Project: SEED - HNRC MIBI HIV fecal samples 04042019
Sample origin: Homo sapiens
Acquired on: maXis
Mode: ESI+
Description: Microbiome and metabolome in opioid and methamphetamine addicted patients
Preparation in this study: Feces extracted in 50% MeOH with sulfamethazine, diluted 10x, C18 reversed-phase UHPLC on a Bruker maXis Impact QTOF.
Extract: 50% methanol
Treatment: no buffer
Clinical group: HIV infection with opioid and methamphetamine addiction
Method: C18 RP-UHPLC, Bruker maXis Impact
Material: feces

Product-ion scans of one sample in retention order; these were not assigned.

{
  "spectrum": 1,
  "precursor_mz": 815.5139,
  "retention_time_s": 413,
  "MZ": [815.3906, 815.5146],
  "height": [2.05, 100.00]
}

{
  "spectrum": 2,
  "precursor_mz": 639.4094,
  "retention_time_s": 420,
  "MZ": [321.2094, 322.2094, 339.2199, 340.2223, 357.2307, 358.2309, 375.2443, 376.2453, 639.4075],
  "height": [8.10, 1.11, 28.03, 10.85, 21.52, 4.87, 6.61, 1.39, 100.00]
}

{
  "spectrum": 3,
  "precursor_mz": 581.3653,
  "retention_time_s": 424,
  "MZ": [339.2207, 578.3638, 578.8680, 579.3518, 581.3663],
  "height": [1.98, 15.62, 4.05, 20.30, 100.00]
}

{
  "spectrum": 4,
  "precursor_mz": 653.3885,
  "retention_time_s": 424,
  "MZ": [653.3903],
  "height": [100.00]
}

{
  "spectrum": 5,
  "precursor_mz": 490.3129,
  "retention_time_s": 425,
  "MZ": [343.2240, 490.3115],
  "height": [18.70, 100.00]
}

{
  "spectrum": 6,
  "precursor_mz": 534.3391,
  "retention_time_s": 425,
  "MZ": [343.2224, 531.3721, 534.3399],
  "height": [71.58, 59.57, 100.00]
}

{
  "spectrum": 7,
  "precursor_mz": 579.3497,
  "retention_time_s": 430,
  "MZ": [579.3491],
  "height": [100.00]
}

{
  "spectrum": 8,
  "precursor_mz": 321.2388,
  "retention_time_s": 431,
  "MZ": [321.2390],
  "height": [100.00]
}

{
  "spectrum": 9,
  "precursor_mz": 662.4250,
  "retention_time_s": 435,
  "MZ": [89.0603, 233.1917, 321.2418, 343.2209, 344.2245, 473.1533, 537.3405, 538.3510, 659.3493, 662.4249],
  "height": [3.80, 3.07, 2.88, 28.08, 4.86, 2.92, 11.46, 5.50, 2.88, 100.00]
}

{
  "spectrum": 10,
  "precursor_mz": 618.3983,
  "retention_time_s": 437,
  "MZ": [287.9460, 289.9434, 290.9266, 291.9366, 292.9211, 309.9508, 331.9548, 351.9583, 393.9695, 413.9744, 415.9710, 455.9825, 456.9960, 457.9752, 475.9915, 477.9885, 478.9743, 493.3166, 540.0065, 541.0123, 558.0153, 618.3966],
  "height": [5.54, 7.82, 5.67, 5.67, 6.43, 5.65, 10.30, 8.84, 18.44, 14.42, 9.60, 11.46, 5.05, 6.24, 21.73, 37.04, 5.00, 6.08, 100.00, 11.02, 35.60, 21.44]
}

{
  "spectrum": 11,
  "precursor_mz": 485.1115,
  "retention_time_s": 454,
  "MZ": [128.9516, 263.0458, 319.1083, 375.1712, 483.3743, 485.1140],
  "height": [4.97, 18.13, 17.71, 31.64, 4.14, 100.00]
}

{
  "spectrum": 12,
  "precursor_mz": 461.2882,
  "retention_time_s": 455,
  "MZ": [149.0457, 167.0529, 207.0302, 208.0330, 223.0625, 224.0626, 225.0417, 226.0407, 227.0389, 266.9984, 281.0493, 282.0499, 283.0282, 285.0150, 299.0602, 300.0590, 301.0677, 355.0727, 461.2894],
  "height": [11.36, 12.73, 51.81, 12.37, 73.29, 12.81, 91.65, 14.82, 8.06, 11.94, 75.20, 18.85, 9.57, 11.87, 100.00, 26.46, 6.40, 11.80, 18.13]
}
